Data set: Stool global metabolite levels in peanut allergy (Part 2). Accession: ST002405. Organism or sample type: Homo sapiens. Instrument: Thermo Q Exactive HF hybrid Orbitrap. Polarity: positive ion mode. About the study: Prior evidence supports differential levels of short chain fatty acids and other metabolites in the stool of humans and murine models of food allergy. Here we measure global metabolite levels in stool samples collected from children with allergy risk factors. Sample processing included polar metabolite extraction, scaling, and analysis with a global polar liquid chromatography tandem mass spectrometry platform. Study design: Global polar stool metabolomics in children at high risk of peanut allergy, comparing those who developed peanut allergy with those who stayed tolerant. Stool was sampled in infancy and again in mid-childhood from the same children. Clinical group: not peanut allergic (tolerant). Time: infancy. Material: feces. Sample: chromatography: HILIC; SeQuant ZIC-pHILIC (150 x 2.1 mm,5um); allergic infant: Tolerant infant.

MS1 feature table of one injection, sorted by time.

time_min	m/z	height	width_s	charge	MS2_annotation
8.41	157.061	3.9e7	15	1
8.45	129.103	7.9e5	17	1
8.45	111.056	6.0e5	12	-
8.47	194.057	2.1e6	11	1
8.50	141.066	2.5e6	5	-
8.50	148.097	5.7e5	13	1
8.54	222.097	2.0e7	18	1
8.54	204.087	1.6e7	19	1
8.54	244.080	1.0e7	18	1
8.54	186.077	2.3e6	15	1
8.54	138.055	1.8e6	13	1
8.54	191.103	1.6e6	16	1
8.54	154.050	1.0e6	11	1
8.54	173.043	5.3e5	11	-
8.56	235.181	2.5e6	37	-	C14H23N2O+
8.56	89.108	1.7e6	42	-
8.56	175.087	5.6e5	11	-
8.59	176.092	7.2e5	15	-
8.61	221.093	1.5e7	22	-
8.61	187.108	6.0e6	19	1
8.61	190.083	1.0e6	12	-
8.64	234.078	9.5e5	22	-
8.70	200.103	8.3e5	15	1
8.72	173.056	1.5e6	13	1
8.72	213.099	8.3e5	48	-
8.72	159.077	8.0e5	13	-
8.75	127.051	2.2e7	14	1
8.75	204.135	7.6e6	17	1
8.75	258.182	6.5e6	13	1
8.79	248.060	5.9e5	13	1
8.81	177.087	2.3e7	15	1
8.81	199.069	2.5e6	10	1
8.81	217.119	1.7e6	18	1	C9H17N2O4+
8.81	189.074	8.5e5	15	1
8.88	167.092	6.4e5	17	1
8.90	268.103	1.2e7	15	1
8.90	104.071	6.2e6	20	1
8.90	277.090	5.1e6	14	1
8.90	273.058	2.5e6	11	1
8.90	206.045	7.5e5	18	1
8.92	164.092	1.3e6	13	1
8.92	86.061	7.2e5	12	-
8.95	147.077	1.7e6	12	1
9.02	130.087	7.7e7	17	1
9.02	84.082	2.1e6	16	1
9.02	113.035	1.2e6	13	-
9.02	288.202	5.7e5	22	1
9.04	206.103	3.9e6	15	1
9.09	222.043	2.0e6	14	1
9.09	118.110	5.9e5	12	1
9.11	135.102	8.0e5	48	-
9.14	118.087	1.2e8	18	1
9.14	124.100	2.9e7	17	-
9.14	606.189	9.5e6	15	1	C21H36NO19+
9.14	72.082	7.7e6	17	1
9.14	114.092	1.3e6	95	-
9.14	77.092	1.3e6	14	-
9.17	217.155	4.3e6	13	1	C10H21N2O3+
9.17	246.109	2.4e6	12	1	C9H16N3O5+
9.17	611.144	1.3e6	21	1	C21H32NaO19+
9.17	261.145	1.1e6	22	1	C11H21N2O5+
9.17	123.097	5.8e5	14	-
9.19	218.103	1.3e6	11	1
9.24	133.061	6.6e6	12	1
9.24	115.051	1.5e6	11	-
9.30	203.103	9.9e5	12	-
9.34	116.048	8.6e5	8	-
9.36	218.114	6.0e5	22	1
9.38	203.139	5.1e6	14	1
9.38	116.094	1.1e6	8	1
9.38	218.113	7.4e5	21	1
9.38	122.109	6.3e5	12	-
9.38	221.114	5.8e5	12	1
9.41	121.082	2.8e6	15	-
9.43	116.071	2.0e8	17	1
9.43	122.085	1.2e8	17	-
9.43	146.118	2.7e7	15	1
9.43	70.066	2.8e6	15	1
9.43	75.076	1.1e6	15	-
9.48	116.094	8.3e5	11	-
9.48	122.061	5.7e5	10	-
9.53	158.093	3.3e6	14	1
9.53	192.087	1.7e6	13	1
9.53	173.056	1.3e6	13	1
9.53	176.129	1.1e6	14	-
9.60	182.081	2.7e7	16	1
9.60	192.109	1.2e7	16	-
9.60	165.055	1.2e6	13	1
9.60	611.145	8.9e5	22	-
9.62	160.097	3.6e6	16	1
9.62	136.076	1.0e6	12	-	C8H10NO+
9.64	104.071	5.7e6	19	1
9.66	213.099	7.0e5	14	1
9.72	235.181	2.2e6	20	-	C14H23N2O+
9.72	173.093	9.3e5	13	1	C7H12N2O3 [M+H]+
9.72	186.077	5.9e5	14	1
9.75	222.097	3.9e6	13	1
9.75	244.080	2.7e6	9	-	C8H15NNaO6+
9.75	89.108	2.1e6	35	-
9.75	187.058	7.7e5	9	-
